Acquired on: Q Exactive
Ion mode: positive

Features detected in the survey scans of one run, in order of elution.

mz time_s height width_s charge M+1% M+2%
133.066 563 4.5e5 17 - - -
457.158 563 2.6e5 15 - - -
323.144 563 2.1e5 13 - - -
393.082 563 2.1e5 15 - - -
117.038 563 1.6e5 7 - - -
245.065 563 1.3e5 10 - - -
351.055 563 1.3e5 15 - - -
89.034 563 1.2e5 13 - - -
352.117 565 3.3e5 13 - - -
368.048 565 2.3e5 10 - - -
413.038 565 2.1e5 17 - - -
278.087 565 1.9e5 20 - - -
291.082 565 1.8e5 13 - - -
113.023 565 1.7e5 15 - - -
218.066 565 1.5e5 22 - - -
276.071 565 1.4e5 12 - - -
176.055 565 1.2e5 10 - - -
100.076 565 1.2e5 15 - - -
593.042 565 1.1e5 10 - - -
256.263 565 1.1e5 20 - - -
248.076 565 9.3e4 12 - - -
99.055 565 8.5e4 12 - - -
430.064 566 4.6e5 16 - - -
435.020 566 4.2e5 16 - - -
373.037 566 4.0e5 13 - - -
293.097 566 3.4e5 15 - - -
284.028 566 3.3e5 18 - - -
231.097 566 2.8e5 20 - - -
742.092 566 2.7e5 15 - - -
696.141 566 2.6e5 32 - - -
420.107 566 2.4e5 9 - - -
125.076 566 2.2e5 22 - - -
225.072 566 2.1e5 13 - - -
398.016 566 2.1e5 15 - - -
163.071 566 2.0e5 19 - - -
208.045 566 2.0e5 12 - - -
101.060 566 1.8e5 25 - - -
156.029 566 1.5e5 13 - - -
133.068 566 1.5e5 7 - - -
460.110 566 1.5e5 15 - - -
321.092 566 1.4e5 9 - - -
165.114 566 1.4e5 18 - - -
133.069 566 1.3e5 9 - - -
419.109 566 1.3e5 23 - - -
395.082 566 1.0e5 13 - - -
276.040 566 1.0e5 10 - - -
100.112 566 7.7e4 12 - - -
203.066 568 4.3e5 13 - - -
380.099 568 4.3e5 9 - - -
149.023 568 3.4e5 16 - - -
172.072 568 3.3e5 16 - - -
368.099 568 3.3e5 13 - - -
206.066 568 2.8e5 13 - - -
567.055 568 2.7e5 13 - - -
375.053 568 2.4e5 15 - - -
159.029 568 2.2e5 19 - - -
385.054 568 2.2e5 9 - - -
190.035 568 2.2e5 20 - - -
230.027 568 2.0e5 12 - - -
217.082 568 1.8e5 9 - - -
172.133 568 1.7e5 19 - - -
554.116 568 1.7e5 10 - - -
240.048 568 1.6e5 9 - - -
324.092 568 1.5e5 13 - - -
738.133 568 1.5e5 12 - - -
408.094 568 1.4e5 15 - - -
228.090 568 1.4e5 18 - - -
215.066 568 1.3e5 10 - - -
366.083 568 1.3e5 7 - - -
214.032 568 1.3e5 12 - - -
306.081 568 1.2e5 15 - - -
342.103 568 1.1e5 10 - - -
541.133 568 1.1e5 9 - - -
127.062 568 1.1e5 12 - - -
213.048 568 1.0e5 6 - - -
304.113 568 9.8e4 7 - - -
96.044 568 8.7e4 13 - - -
291.069 568 8.7e4 9 - - -
735.091 568 8.2e4 13 - - -
144.066 569 4.0e5 15 - - -
252.071 569 3.3e5 7 - - -
431.060 569 3.2e5 10 - - -
364.055 569 2.8e5 20 - - -
426.104 569 2.5e5 19 - - -
339.103 569 2.3e5 13 - - -
461.016 569 2.2e5 12 - - -
234.077 569 1.7e5 12 - - -
412.089 569 1.5e5 10 - - -
315.012 569 1.3e5 16 - - -
417.044 569 1.3e5 12 - - -
268.102 569 1.3e5 19 - - -
391.048 569 1.1e5 10 - - -
144.029 569 1.1e5 13 - - -
296.097 569 1.0e5 16 - - -
185.056 569 9.8e4 12 - - -
128.034 569 9.0e4 15 - - -
276.195 569 7.2e4 10 - - -
408.107 571 3.2e5 15 - - -
298.096 571 3.1e5 16 - - -
132.121 571 2.6e5 42 - - -
